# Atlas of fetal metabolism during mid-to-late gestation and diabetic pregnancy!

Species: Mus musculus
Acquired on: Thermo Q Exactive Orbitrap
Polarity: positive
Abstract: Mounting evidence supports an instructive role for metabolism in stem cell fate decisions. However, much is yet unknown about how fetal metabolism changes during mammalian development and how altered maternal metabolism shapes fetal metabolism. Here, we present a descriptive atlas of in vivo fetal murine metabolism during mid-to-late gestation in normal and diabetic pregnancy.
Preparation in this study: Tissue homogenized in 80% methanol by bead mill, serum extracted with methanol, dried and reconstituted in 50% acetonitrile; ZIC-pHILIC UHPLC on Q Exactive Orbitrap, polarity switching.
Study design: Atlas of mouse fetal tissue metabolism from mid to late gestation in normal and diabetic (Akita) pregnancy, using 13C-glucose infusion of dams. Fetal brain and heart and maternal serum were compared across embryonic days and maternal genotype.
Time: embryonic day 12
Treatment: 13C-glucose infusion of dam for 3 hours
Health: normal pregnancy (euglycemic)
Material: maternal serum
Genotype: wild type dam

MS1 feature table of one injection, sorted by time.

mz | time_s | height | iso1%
170.0958 | 194 | 1.6e5 | -
282.3117 | 194 | 1.5e5 | -
280.3167 | 194 | 1.1e5 | -
280.3872 | 194 | 8.7e4 | -
280.2788 | 194 | 8.6e4 | -
280.1348 | 194 | 7.5e4 | -
207.0839 | 194 | 7.1e4 | -
72.0441 | 194 | 5.7e4 | -
563.7023 | 194 | 4.6e4 | -
312.1290 | 194 | 4.6e4 | -
430.2016 | 194 | 4.0e4 | -
299.3617 | 194 | 3.6e4 | -
295.2447 | 194 | 3.6e4 | -
377.1442 | 194 | 3.5e4 | -
340.2942 | 194 | 3.5e4 | -
329.0036 | 194 | 3.5e4 | -
205.0852 | 194 | 3.4e4 | -
113.0709 | 194 | 3.1e4 | -
316.2111 | 194 | 2.9e4 | -
224.0910 | 197 | 1.8e5 | -
282.3441 | 197 | 1.7e5 | -
282.2427 | 197 | 1.2e5 | -
241.1538 | 197 | 1.2e5 | -
511.5184 | 197 | 7.5e4 | -
245.1488 | 197 | 6.7e4 | -
256.2488 | 197 | 4.2e4 | -
150.1120 | 197 | 4.1e4 | -
328.2469 | 197 | 3.6e4 | -
198.1483 | 197 | 3.2e4 | -
208.1900 | 197 | 2.9e4 | -
316.2933 | 197 | 2.6e4 | -
282.2477 | 200 | 1.6e5 | -
217.1176 | 200 | 1.3e5 | -
276.1799 | 200 | 5.9e4 | -
481.4714 | 200 | 4.0e4 | -
157.0967 | 200 | 2.4e4 | -
400.2425 | 203 | 9.3e4 | -
223.1069 | 203 | 7.7e4 | -
212.1031 | 203 | 5.6e4 | -
228.2677 | 203 | 3.2e4 | -
454.3619 | 203 | 3.1e4 | -
231.2504 | 203 | 2.6e4 | -
242.0990 | 206 | 2.4e5 | 12
268.1031 | 206 | 1.3e5 | -
276.1947 | 206 | 7.0e4 | -
144.9817 | 206 | 6.1e4 | -
415.2970 | 206 | 4.2e4 | -
217.0813 | 206 | 4.1e4 | -
234.1499 | 206 | 3.6e4 | -
434.0368 | 206 | 2.6e4 | -
262.1923 | 206 | 2.1e4 | -
169.1330 | 206 | 1.9e4 | -
244.1171 | 206 | 1.9e4 | -
160.0963 | 210 | 2.0e5 | -
256.1647 | 210 | 1.0e5 | -
534.3269 | 210 | 4.6e4 | -
383.2160 | 210 | 4.3e4 | -
151.0861 | 210 | 3.9e4 | -
180.0649 | 210 | 3.5e4 | -
363.2149 | 210 | 3.4e4 | -
248.0691 | 210 | 3.4e4 | -
257.1123 | 210 | 3.0e4 | -
191.0479 | 210 | 2.7e4 | -
156.0414 | 210 | 2.6e4 | -
242.1935 | 210 | 2.5e4 | -
173.1165 | 210 | 2.5e4 | -
237.1225 | 210 | 2.0e4 | -
189.1480 | 210 | 1.9e4 | -
258.1075 | 213 | 1.2e5 | -
261.0279 | 213 | 6.0e4 | -
323.1799 | 213 | 4.3e4 | -
257.9797 | 213 | 3.9e4 | -
145.0967 | 213 | 3.9e4 | -
124.0391 | 213 | 3.0e4 | -
184.0962 | 213 | 2.6e4 | -
220.1061 | 213 | 2.3e4 | -
192.1880 | 213 | 2.2e4 | -
177.1115 | 213 | 2.1e4 | -
124.0585 | 213 | 1.6e4 | -
242.1125 | 216 | 1.1e5 | -
212.1267 | 216 | 7.7e4 | -
114.0530 | 216 | 5.3e4 | -
384.1781 | 216 | 3.9e4 | -
245.0260 | 216 | 3.8e4 | -
240.0705 | 216 | 3.2e4 | -
237.1951 | 216 | 2.6e4 | -
192.0869 | 216 | 2.5e4 | -
245.0946 | 216 | 2.5e4 | -
195.0735 | 216 | 2.1e4 | -
220.0816 | 216 | 2.1e4 | -
126.0659 | 219 | 6.0e4 | -
253.1374 | 219 | 4.8e4 | -
342.2008 | 219 | 3.5e4 | -
213.0516 | 219 | 2.6e4 | -
192.1302 | 219 | 2.5e4 | -
192.1497 | 219 | 2.2e4 | -
396.9145 | 219 | 1.6e4 | -
250.1275 | 222 | 2.8e5 | -
256.1476 | 222 | 2.4e5 | -
251.1311 | 222 | 9.4e4 | -
